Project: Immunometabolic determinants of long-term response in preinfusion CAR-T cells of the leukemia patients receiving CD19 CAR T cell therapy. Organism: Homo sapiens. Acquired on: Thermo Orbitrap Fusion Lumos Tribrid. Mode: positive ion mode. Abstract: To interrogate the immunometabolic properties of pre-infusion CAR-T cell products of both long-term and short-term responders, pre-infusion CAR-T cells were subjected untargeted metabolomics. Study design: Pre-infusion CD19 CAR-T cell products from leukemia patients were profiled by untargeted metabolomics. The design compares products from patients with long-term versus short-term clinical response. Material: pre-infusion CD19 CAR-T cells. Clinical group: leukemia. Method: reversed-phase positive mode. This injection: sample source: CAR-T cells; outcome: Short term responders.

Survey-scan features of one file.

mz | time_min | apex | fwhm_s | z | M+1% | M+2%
284.099 | 3.95 | 4.3e5 | 2 | - | - | -
128.951 | 3.95 | 4.1e5 | 5 | - | - | -
603.262 | 3.95 | 3.8e5 | 2 | - | - | -
120.024 | 3.95 | 3.4e5 | 4 | - | - | -
132.004 | 3.95 | 3.1e5 | 5 | - | - | -
366.133 | 3.95 | 2.9e5 | 2 | - | - | -
178.286 | 3.95 | 2.7e5 | 4 | - | - | -
150.014 | 3.95 | 2.5e5 | 3 | - | - | -
122.019 | 3.95 | 2.5e5 | 48 | - | - | -
130.966 | 3.95 | 2.4e5 | 12 | - | - | -
992.825 | 3.95 | 2.2e5 | 2 | 2 | 78 | -
114.971 | 3.95 | 2.1e5 | 24 | - | - | -
118.123 | 3.95 | 1.9e5 | 2 | - | - | -
139.087 | 3.95 | 1.9e5 | 16 | - | - | -
167.977 | 3.95 | 1.9e5 | 4 | - | - | -
156.966 | 3.95 | 1.8e5 | 4 | - | - | -
102.013 | 3.95 | 1.8e5 | 4 | - | - | -
114.073 | 3.95 | 1.5e5 | 11 | - | - | -
380.112 | 3.96 | 9.0e5 | 2 | - | - | -
166.157 | 3.96 | 6.1e5 | 2 | - | - | -
182.985 | 3.96 | 3.7e5 | 8 | - | - | -
121.158 | 3.96 | 3.1e5 | 2 | - | - | -
168.160 | 3.96 | 1.9e5 | 2 | - | - | -
123.100 | 3.98 | 7.8e5 | 3 | - | - | -
389.112 | 3.99 | 7.0e5 | 9 | 1 | 31 | 21
129.066 | 3.99 | 5.9e5 | 99 | - | - | -
114.055 | 4.00 | 5.6e5 | 5 | - | - | -
155.082 | 4.00 | 5.3e5 | 242 | - | - | -
126.055 | 4.00 | 5.3e5 | 41 | 1 | 12 | -
218.139 | 4.00 | 4.4e5 | 3 | - | - | -
139.050 | 4.00 | 4.3e5 | 56 | - | - | -
137.071 | 4.00 | 2.1e5 | 35 | - | - | -
141.102 | 4.00 | 1.7e5 | 62 | - | - | -
156.138 | 4.00 | 1.7e5 | 6 | - | - | -
140.071 | 4.00 | 1.6e5 | 12 | - | - | -
115.087 | 4.01 | 6.3e5 | 7 | - | - | -
129.102 | 4.01 | 4.9e5 | 8 | - | - | -
130.050 | 4.04 | 4.5e5 | 4 | - | - | -
150.091 | 4.04 | 2.8e5 | 9 | - | - | -
122.091 | 4.05 | 2.8e5 | 4 | - | - | -
127.087 | 4.07 | 8.0e5 | 8 | - | - | -
113.071 | 4.07 | 5.0e5 | 18 | - | - | -
125.071 | 4.07 | 3.8e5 | 188 | - | - | -
151.097 | 4.07 | 1.7e5 | 6 | - | - | -
121.089 | 4.08 | 4.4e5 | 5 | - | - | -
173.078 | 4.08 | 2.8e5 | 5 | - | - | -
125.036 | 4.09 | 5.1e5 | 2 | - | - | -
136.076 | 4.10 | 4.0e5 | 7 | - | - | -
137.071 | 4.10 | 2.2e5 | 48 | - | - | -
138.091 | 4.12 | 5.4e5 | 6 | 1 | 7 | -
378.133 | 4.12 | 1.7e5 | 3 | - | - | -
125.036 | 4.13 | 4.9e5 | 3 | - | - | -
115.087 | 4.14 | 6.4e5 | 7 | - | - | -
146.154 | 4.14 | 1.6e5 | 6 | - | - | -
113.964 | 4.15 | 1.3e6 | 6 | - | - | -
380.149 | 4.16 | 2.8e5 | 2 | - | - | -
118.065 | 4.16 | 2.2e5 | 12 | - | - | -
145.035 | 4.16 | 2.1e5 | 16 | - | - | -
116.053 | 4.18 | 3.0e5 | 97 | - | - | -
127.075 | 4.18 | 1.8e5 | 31 | - | - | -
165.074 | 4.19 | 1.2e6 | 2 | - | - | -
108.052 | 4.19 | 1.2e6 | 4 | 1 | 7 | -
199.080 | 4.19 | 1.1e6 | 3 | - | - | -
168.086 | 4.19 | 7.9e5 | 4 | - | - | -
267.091 | 4.19 | 6.7e5 | 2 | - | - | -
125.036 | 4.19 | 5.3e5 | 5 | - | - | -
125.071 | 4.19 | 5.0e5 | 15 | - | - | -
217.090 | 4.19 | 4.8e5 | 2 | - | - | -
182.077 | 4.19 | 4.8e5 | 2 | - | - | -
249.080 | 4.19 | 4.4e5 | 3 | - | - | -
202.089 | 4.19 | 3.9e5 | 3 | - | - | -
233.085 | 4.19 | 3.5e5 | 4 | - | - | -
215.074 | 4.19 | 3.4e5 | 4 | - | - | -
153.074 | 4.19 | 3.3e5 | 4 | - | - | -
206.100 | 4.19 | 3.0e5 | 3 | - | - | -
201.070 | 4.19 | 2.9e5 | 3 | - | - | -
178.286 | 4.19 | 2.8e5 | 3 | - | - | -
231.070 | 4.19 | 2.4e5 | 5 | - | - | -
197.064 | 4.19 | 2.4e5 | 3 | - | - | -
182.081 | 4.19 | 2.3e5 | 4 | - | - | -
181.069 | 4.19 | 2.1e5 | 4 | - | - | -
265.075 | 4.19 | 1.8e5 | 5 | - | - | -
718.249 | 4.19 | 1.8e5 | 2 | - | - | -
133.097 | 4.19 | 1.7e5 | 45 | - | - | -
577.126 | 4.19 | 1.7e5 | 3 | - | - | -
213.059 | 4.19 | 1.6e5 | 4 | - | - | -
202.108 | 4.19 | 1.5e5 | 14 | - | - | -
145.084 | 4.19 | 1.5e5 | 3 | - | - | -
120.076 | 4.20 | 9.2e5 | 3 | - | - | -
211.053 | 4.20 | 6.9e5 | 4 | - | - | -
371.119 | 4.20 | 6.6e5 | 3 | - | - | -
537.202 | 4.20 | 6.0e5 | 3 | - | - | -
552.166 | 4.20 | 5.5e5 | 2 | 1 | 43 | -
122.081 | 4.20 | 5.4e5 | 3 | - | - | -
137.132 | 4.20 | 4.2e5 | 59 | - | - | -
103.050 | 4.20 | 4.1e5 | 3 | - | - | -
523.213 | 4.20 | 3.8e5 | 2 | - | - | -
399.118 | 4.20 | 3.8e5 | 4 | - | - | -
251.096 | 4.20 | 3.5e5 | 3 | - | - | -
135.063 | 4.20 | 3.5e5 | 5 | - | - | -
122.068 | 4.20 | 3.4e5 | 4 | - | - | -
587.182 | 4.20 | 3.3e5 | 3 | - | - | -
387.092 | 4.20 | 2.9e5 | 4 | - | - | -
581.166 | 4.20 | 2.7e5 | 2 | - | - | -
545.195 | 4.20 | 2.4e5 | 3 | - | - | -
393.101 | 4.20 | 2.1e5 | 3 | - | - | -
171.113 | 4.20 | 2.1e5 | 55 | - | - | -
149.079 | 4.20 | 2.1e5 | 4 | - | - | -
559.183 | 4.20 | 1.9e5 | 2 | - | - | -
164.057 | 4.20 | 1.8e5 | 61 | - | - | -
178.283 | 4.20 | 1.7e5 | 5 | - | - | -
200.061 | 4.20 | 1.6e5 | 4 | - | - | -
103.054 | 4.20 | 1.6e5 | 3 | - | - | -
106.073 | 4.20 | 1.5e5 | 4 | - | - | -
574.148 | 4.21 | 2.6e5 | 4 | - | - | -
193.105 | 4.21 | 1.8e5 | 5 | - | - | -
143.118 | 4.21 | 1.6e5 | 71 | - | - | -
127.086 | 4.22 | 9.3e5 | 3 | - | - | -
251.042 | 4.22 | 2.0e5 | 6 | - | - | -
129.102 | 4.23 | 5.1e5 | 13 | - | - | -
141.066 | 4.24 | 6.7e5 | 33 | - | - | -
113.071 | 4.24 | 5.4e5 | 7 | - | - | -
145.097 | 4.24 | 3.6e5 | 258 | - | - | -
157.134 | 4.24 | 1.7e5 | 49 | - | - | -
131.052 | 4.25 | 2.4e5 | 54 | - | - | -
167.055 | 4.25 | 2.0e5 | 26 | - | - | -
195.123 | 4.26 | 1.3e6 | 5 | 1 | 10 | -
125.036 | 4.26 | 5.2e5 | 3 | - | - | -
217.105 | 4.26 | 4.2e5 | 4 | - | - | -
240.181 | 4.26 | 2.0e5 | 4 | - | - | -
136.112 | 4.27 | 4.2e5 | 2 | - | - | -
231.084 | 4.28 | 3.5e5 | 4 | - | - | -
187.108 | 4.28 | 3.5e5 | 255 | - | - | -
206.139 | 4.28 | 1.7e5 | 2 | - | - | -
131.081 | 4.29 | 3.8e5 | 20 | - | - | -
220.118 | 4.29 | 2.5e5 | 3 | - | - | -
140.082 | 4.30 | 7.3e5 | 12 | - | - | -
124.087 | 4.32 | 1.3e6 | 9 | - | - | -
136.112 | 4.32 | 9.6e5 | 5 | 1 | 10 | -
127.087 | 4.32 | 9.5e5 | 8 | - | - | -
115.087 | 4.32 | 5.6e5 | 8 | - | - | -
712.506 | 4.32 | 1.7e5 | 3 | - | - | -
125.036 | 4.33 | 4.9e5 | 27 | - | - | -
222.149 | 4.33 | 2.5e5 | 3 | - | - | -
830.921 | 4.33 | 1.7e5 | 2 | - | - | -
124.059 | 4.34 | 1.6e5 | 71 | - | - | -
113.107 | 4.35 | 4.9e5 | 21 | - | - | -
113.071 | 4.35 | 5.9e5 | 7 | - | - | -
129.102 | 4.35 | 5.0e5 | 23 | - | - | -
201.123 | 4.35 | 2.9e5 | 77 | - | - | -
185.092 | 4.36 | 4.6e5 | 76 | - | - | -
695.348 | 4.36 | 2.4e5 | 3 | - | - | -
197.103 | 4.37 | 6.5e5 | 50 | - | - | -
124.039 | 4.37 | 5.0e5 | 17 | - | - | -
180.102 | 4.37 | 1.9e5 | 7 | - | - | -
298.097 | 4.37 | 1.5e5 | 3 | - | - | -
113.071 | 4.38 | 5.8e5 | 2 | - | - | -
173.128 | 4.39 | 7.6e5 | 73 | 1 | 12 | -
125.986 | 4.40 | 3.7e5 | 16 | - | - | -
256.176 | 4.42 | 1.9e5 | 3 | - | - | -
1241.128 | 4.43 | 1.4e6 | 3 | - | - | -
621.069 | 4.43 | 1.4e6 | 3 | 1 | 23 | -
239.149 | 4.43 | 9.4e5 | 3 | 1 | 12 | -
178.283 | 4.43 | 4.2e5 | 2 | - | - | -
998.102 | 4.43 | 3.3e5 | 2 | - | - | -
707.790 | 4.43 | 2.7e5 | 2 | - | - | -
261.131 | 4.43 | 2.6e5 | 3 | - | - | -
998.501 | 4.43 | 2.2e5 | 2 | - | - | -
699.500 | 4.43 | 1.9e5 | 3 | - | - | -
708.076 | 4.43 | 1.7e5 | 4 | - | - | -
997.702 | 4.43 | 1.6e5 | 3 | - | - | -
1246.625 | 4.43 | 1.6e5 | 6 | - | - | -
993.105 | 4.44 | 1.1e6 | 3 | - | - | -
621.820 | 4.44 | 1.1e6 | 3 | - | - | -
1247.125 | 4.44 | 7.6e5 | 3 | 1 | 23 | -
1247.626 | 4.44 | 5.6e5 | 3 | - | - | -
621.945 | 4.44 | 5.5e5 | 3 | - | - | -
1246.874 | 4.44 | 5.4e5 | 3 | 2 | 149 | -
834.760 | 4.44 | 3.5e5 | 4 | 3 | 98 | -
716.225 | 4.44 | 3.4e5 | 4 | - | - | -
1001.709 | 4.44 | 2.6e5 | 4 | - | - | -
626.322 | 4.44 | 2.3e5 | 3 | 2 | 92 | -
997.902 | 4.44 | 2.3e5 | 3 | - | - | -
694.929 | 4.44 | 1.9e5 | 4 | - | - | -
1002.110 | 4.44 | 1.9e5 | 3 | - | - | -
714.648 | 4.44 | 1.9e5 | 3 | - | - | -
703.647 | 4.44 | 1.5e5 | 4 | - | - | -
1251.117 | 4.44 | 1.5e5 | 3 | 2 | 168 | -
716.082 | 4.45 | 6.2e5 | 3 | - | - | -
715.939 | 4.45 | 5.6e5 | 3 | - | - | -
715.796 | 4.45 | 5.5e5 | 4 | - | - | -
834.927 | 4.45 | 4.2e5 | 4 | 3 | 104 | -
626.447 | 4.45 | 3.6e5 | 3 | - | - | -
626.572 | 4.45 | 2.9e5 | 3 | - | - | -
1001.911 | 4.45 | 2.6e5 | 5 | - | - | -
626.697 | 4.45 | 2.5e5 | 3 | - | - | -
1001.509 | 4.45 | 2.0e5 | 3 | 1 | 80 | -
619.196 | 4.45 | 1.8e5 | 3 | - | - | -
715.652 | 4.46 | 4.8e5 | 3 | - | - | -
275.110 | 4.46 | 1.9e5 | 3 | - | - | -
